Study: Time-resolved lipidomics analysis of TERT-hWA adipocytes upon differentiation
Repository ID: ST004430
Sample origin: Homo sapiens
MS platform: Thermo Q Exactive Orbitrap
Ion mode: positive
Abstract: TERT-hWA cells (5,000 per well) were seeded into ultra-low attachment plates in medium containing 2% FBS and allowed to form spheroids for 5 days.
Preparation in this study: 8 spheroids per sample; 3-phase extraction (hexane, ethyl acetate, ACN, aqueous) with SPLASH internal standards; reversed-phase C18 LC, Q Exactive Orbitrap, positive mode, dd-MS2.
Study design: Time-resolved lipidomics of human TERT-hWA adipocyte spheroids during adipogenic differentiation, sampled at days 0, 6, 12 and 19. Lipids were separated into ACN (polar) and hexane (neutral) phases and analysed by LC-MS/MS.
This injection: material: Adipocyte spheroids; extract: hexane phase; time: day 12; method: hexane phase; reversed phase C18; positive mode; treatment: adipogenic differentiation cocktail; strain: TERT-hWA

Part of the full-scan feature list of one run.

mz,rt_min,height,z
372.0659,21.12,9.1e4,-
838.8363,21.12,7.6e4,-
325.2202,21.12,6.9e4,-
709.8258,21.12,6.7e4,-
470.2453,21.12,5.8e4,-
933.7877,21.17,2.9e5,1
702.8644,21.17,2.0e5,-
944.8634,21.17,1.7e5,1
760.8230,21.17,1.6e5,-
416.3740,21.17,8.8e4,-
414.1829,21.17,6.5e4,-
446.8876,21.17,5.6e4,-
914.8161,21.21,3.3e5,1
828.8102,21.21,8.2e4,-
256.8502,21.21,7.4e4,-
270.9776,21.26,6.9e4,-
694.8313,21.26,6.7e4,-
957.8630,21.26,6.0e4,-
262.1648,21.26,5.6e4,-
966.7344,21.30,1.7e5,1
1007.7042,21.30,1.1e5,1
1017.7315,21.35,2.9e5,1
859.7743,21.35,2.8e5,-
1085.7186,21.35,2.4e5,1
992.8871,21.35,2.0e5,1
293.1968,21.35,1.6e5,-
1075.6857,21.35,1.3e5,1
299.2583,21.35,8.6e4,-
939.7136,21.39,3.7e5,1
1153.7023,21.39,1.3e5,-
980.8472,21.39,1.2e5,1
560.4236,21.39,1.0e5,-
380.3375,21.43,2.8e5,-
600.4686,21.43,1.7e5,-
279.1798,21.43,1.2e5,-
1015.8527,21.43,8.3e4,-
462.1468,21.43,7.1e4,-
368.2918,21.43,6.7e4,-
312.2530,21.43,6.3e4,-
615.4870,21.43,5.4e4,-
309.2274,21.48,1.9e5,-
268.2120,21.48,1.9e5,-
324.2748,21.48,1.6e5,-
832.7765,21.48,1.4e5,-
658.5108,21.48,1.1e5,-
527.3646,21.48,7.3e4,-
328.2478,21.48,7.2e4,-
286.2011,21.48,6.3e4,-
296.2072,21.52,9.9e4,-
377.3261,21.52,6.3e4,-
881.8262,21.57,3.0e5,-
913.6988,21.57,2.7e5,1
991.7152,21.57,2.3e5,1
1059.7039,21.57,2.1e5,1
860.8067,21.57,1.6e5,-
981.6902,21.57,9.7e4,-
1117.6630,21.57,8.4e4,-
251.1637,21.57,6.5e4,-
833.7595,21.61,2.4e5,-
966.8695,21.61,1.7e5,1
1049.6739,21.61,1.1e5,-
989.8330,21.61,9.8e4,-
381.3402,21.61,7.0e4,-
319.2841,21.61,6.7e4,-
322.1864,21.65,8.2e4,-
272.2584,21.65,7.3e4,-
980.8627,21.65,7.1e4,-
497.4243,21.65,7.0e4,-
460.3059,21.65,6.5e4,-
288.1803,21.65,5.5e4,-
942.8486,21.70,1.0e5,-
921.7890,21.70,9.3e4,1
480.1571,21.79,5.6e4,-
894.8475,21.83,3.6e5,1
839.7469,21.83,1.4e5,1
887.6838,21.83,8.9e4,-
965.6986,21.83,8.7e4,-
355.2816,21.83,6.0e4,-
465.3773,21.83,5.7e4,-
895.7720,21.87,3.7e5,1
351.9120,21.87,8.4e4,-
911.7456,21.87,8.3e4,-
867.7410,21.87,8.0e4,-
963.8195,21.87,7.8e4,-
274.2012,21.87,6.8e4,-
262.0505,21.87,5.5e4,-
271.1153,21.96,6.1e4,-
808.7771,22.01,2.8e5,1
843.7414,22.01,2.3e5,1
844.6879,22.01,1.3e5,-
256.8506,22.01,8.4e4,-
450.3580,22.01,7.1e4,-
299.1467,22.01,6.6e4,-
612.5565,22.01,6.1e4,-
638.6569,22.01,6.0e4,-
252.1806,22.01,5.1e4,-
951.7784,22.05,2.6e5,1
813.7321,22.05,1.4e5,-
359.2049,22.05,6.2e4,-
488.9559,22.05,5.8e4,-
267.1205,22.05,5.6e4,-
869.7565,22.10,3.9e5,1
324.2172,22.10,3.0e5,-
570.4370,22.10,9.6e4,-
885.7319,22.10,8.1e4,-
895.7157,22.10,7.7e4,-
708.5119,22.10,7.2e4,-
293.1732,22.10,6.2e4,-
430.2440,22.10,5.5e4,-
869.6995,22.14,3.9e5,1
961.8209,22.14,1.7e5,1
802.6972,22.14,8.4e4,-
414.1832,22.14,6.5e4,-
422.2901,22.14,5.8e4,-
841.7249,22.14,5.6e4,-
437.3464,22.19,1.5e5,-
770.8516,22.19,1.2e5,-
446.8883,22.19,6.3e4,-
933.8638,22.23,2.9e5,-
358.2507,22.23,6.7e4,-
546.8322,22.28,1.7e5,-
410.8568,22.33,2.7e5,-
583.8797,22.33,1.6e5,-
558.8579,22.33,1.2e5,-
988.9273,22.33,1.1e5,1
298.3471,22.33,1.1e5,-
477.3331,22.33,1.0e5,-
982.8803,22.33,9.8e4,1
344.1048,22.33,8.9e4,-
563.8222,22.33,6.3e4,-
386.3785,22.37,3.1e5,-
634.8770,22.37,3.0e5,-
330.2196,22.37,2.8e5,-
388.3427,22.37,2.5e5,1
447.9048,22.37,2.2e5,-
562.3664,22.37,2.1e5,1
692.8357,22.37,2.1e5,-
420.3198,22.37,2.0e5,-
696.6076,22.37,1.9e5,1
255.2321,22.37,1.8e5,-
682.8071,22.37,1.1e5,-
287.2735,22.37,1.0e5,-
257.2266,22.37,1.0e5,-
679.6276,22.37,9.7e4,-
641.8388,22.37,8.7e4,-
270.9781,22.37,7.4e4,-
694.8330,22.37,7.3e4,-
709.8263,22.37,6.2e4,-
277.1418,22.37,5.5e4,-
278.1317,22.37,5.0e4,-
703.7098,22.41,2.2e5,1
614.8196,22.41,1.5e5,-
403.2331,22.41,1.4e5,-
668.6356,22.41,1.2e5,-
386.1519,22.41,1.1e5,-
860.8082,22.41,1.0e5,-
665.4614,22.41,1.0e5,-
818.7820,22.41,8.0e4,-
264.9287,22.41,7.6e4,-
538.8006,22.41,6.8e4,-
1100.9805,22.41,6.4e4,-
359.8590,22.41,6.3e4,-
519.3607,22.41,5.4e4,-
556.8607,22.46,3.8e5,-
422.8824,22.46,2.1e5,-
548.8292,22.46,1.2e5,-
320.3162,22.46,7.3e4,-
719.8550,22.46,6.3e4,-
944.8646,22.50,1.6e5,1
515.8926,22.50,1.5e5,-
288.2254,22.50,5.3e4,-
878.7302,22.55,9.4e4,-
616.8163,22.55,8.9e4,-
383.3315,22.55,6.9e4,-
414.1838,22.55,6.2e4,-
265.1420,22.55,5.6e4,-
962.9114,22.59,1.4e5,1
684.8042,22.59,7.7e4,-
378.9007,22.59,7.4e4,-
465.3778,22.59,7.0e4,-
480.1585,22.59,5.5e4,-
490.8701,22.64,1.6e5,-
372.0665,22.64,7.1e4,-
893.8375,22.68,1.4e5,-
844.6884,22.68,8.1e4,-
838.8401,22.68,6.9e4,-
359.2053,22.68,6.0e4,-
355.2820,22.68,6.0e4,-
442.3033,22.68,5.6e4,-
295.2121,22.68,5.2e4,-
624.8482,22.73,2.7e5,-
862.8241,22.73,1.6e5,1
867.7793,22.73,1.0e5,-
828.8118,22.73,8.9e4,-
923.8066,22.73,7.2e4,1
430.2443,22.77,7.4e4,-
381.3413,22.77,5.7e4,-
873.7323,22.86,3.5e5,1
936.8960,22.86,7.0e4,-
897.7880,22.86,5.9e4,-
